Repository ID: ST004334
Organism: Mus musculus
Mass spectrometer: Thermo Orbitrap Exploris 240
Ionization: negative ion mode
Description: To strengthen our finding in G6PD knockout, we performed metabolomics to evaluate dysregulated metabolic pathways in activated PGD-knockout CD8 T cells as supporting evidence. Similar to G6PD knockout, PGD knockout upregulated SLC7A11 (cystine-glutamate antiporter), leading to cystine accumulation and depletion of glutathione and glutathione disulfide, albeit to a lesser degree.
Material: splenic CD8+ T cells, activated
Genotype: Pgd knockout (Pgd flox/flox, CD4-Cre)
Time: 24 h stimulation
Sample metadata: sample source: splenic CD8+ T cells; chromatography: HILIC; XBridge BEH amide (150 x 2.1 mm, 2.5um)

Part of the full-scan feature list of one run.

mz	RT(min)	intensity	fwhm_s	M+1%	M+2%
132.030	9.20	9.0e5	35	3	-
89.024	9.23	5.6e6	5	-	-
141.017	9.23	1.1e6	5	-	-
130.087	9.30	1.6e7	11	6	-
89.024	9.34	5.6e6	12	-	-
128.036	9.41	1.4e7	10	-	-
130.087	9.43	1.2e7	13	6	-
141.017	9.45	1.3e6	8	-	-
148.044	9.48	1.2e6	13	-	-
89.024	9.52	4.4e6	10	-	-
141.017	9.58	1.5e6	6	-	-
148.044	9.60	1.6e6	7	4	-
89.024	9.64	4.3e6	5	-	-
128.035	9.66	1.7e7	5	-	-
130.087	9.66	4.3e6	7	-	-
128.035	9.76	3.6e7	6	-	-
128.035	9.86	5.0e7	3	6	-
89.024	9.91	5.6e6	18	-	-
128.035	9.93	6.3e7	8	-	-
141.017	9.97	1.8e6	32	-	-
128.035	10.04	8.8e7	12	6	1
279.060	10.04	3.1e6	25	12	1
257.078	10.04	2.3e6	18	10	2
308.099	10.08	2.2e7	23	12	2
89.024	10.08	5.9e6	15	-	-
180.067	10.08	2.3e6	12	-	-
129.039	10.15	3.3e6	7	-	-
180.067	10.20	3.1e6	6	10	1
141.017	10.20	1.8e6	6	4	1
124.008	10.20	1.3e6	6	-	-
89.024	10.22	5.6e6	19	-	-
179.056	10.22	3.5e6	28	7	-
367.104	10.24	2.3e6	20	12	2
132.030	10.24	1.9e6	7	-	-
215.033	10.27	2.0e6	14	6	31
141.017	10.27	1.9e6	15	-	-
132.030	10.45	8.9e6	7	3	1
124.008	10.45	5.4e6	13	-	-
135.030	10.47	1.2e6	4	-	-
173.057	10.49	2.6e6	4	6	1
287.052	10.49	1.0e6	7	14	4
116.072	10.51	2.3e6	6	-	-
124.007	10.53	1.7e7	3	2	4
351.067	10.53	3.3e6	7	13	8
116.072	10.55	3.5e6	3	-	-
89.024	10.55	3.1e6	4	-	-
249.022	10.55	2.3e6	7	4	8
180.067	10.55	2.1e6	11	-	-
124.007	10.56	1.4e7	8	2	5
135.030	10.56	7.7e6	6	4	1
116.072	10.61	5.1e6	7	5	-
116.072	10.71	4.6e6	16	-	-
89.024	10.92	3.1e6	10	-	-
179.056	10.96	7.5e6	5	-	-
215.033	10.96	2.9e6	6	-	-
141.017	10.96	1.4e6	6	-	-
161.046	10.96	1.4e6	5	-	-
143.035	10.96	1.2e6	5	-	-
217.030	10.96	9.6e5	6	-	-
89.024	10.98	4.9e6	5	-	-
113.025	10.98	1.5e6	5	-	-
89.024	11.03	8.5e6	4	-	-
101.024	11.03	5.4e6	4	5	8
119.035	11.03	2.8e6	4	-	-
369.119	11.03	1.7e6	10	13	26
89.024	11.05	1.0e7	4	-	-
71.014	11.05	3.7e6	7	-	-
181.071	11.07	8.3e6	9	-	-
180.060	11.07	2.2e6	6	-	-
181.064	11.08	9.4e6	6	-	-
141.017	11.08	1.8e6	7	-	-
91.031	11.10	1.2e6	8	-	-
217.047	11.12	2.4e6	8	5	33
71.014	11.14	6.6e6	6	4	9
89.024	11.16	2.0e7	8	-	-
113.025	11.18	7.7e6	10	-	-
71.014	11.18	7.6e6	6	3	-
219.037	11.18	2.5e6	8	3	-
216.036	11.18	2.1e6	8	-	-
145.042	11.18	1.3e6	7	-	-
71.014	11.20	9.3e6	5	-	-
89.024	11.22	2.5e7	5	-	-
103.031	11.22	9.6e5	10	-	-
89.024	11.24	2.7e7	6	-	-
215.033	11.26	3.4e7	5	7	34
181.063	11.26	2.5e7	11	-	-
239.077	11.26	1.4e7	10	-	-
219.037	11.26	2.6e6	5	-	-
217.048	11.26	2.0e6	5	6	32
114.056	11.26	1.1e6	5	-	-
181.071	11.28	1.2e7	14	7	2
113.025	11.28	1.1e7	4	7	25
143.035	11.28	8.4e6	11	-	-
87.009	11.28	2.2e6	13	-	-
71.014	11.31	1.5e7	9	4	11
89.024	11.33	3.3e7	10	3	10
101.024	11.33	2.1e7	11	5	6
359.118	11.33	1.6e7	22	13	-
161.046	11.33	1.2e7	25	6	25
131.035	11.33	3.3e6	25	12	17
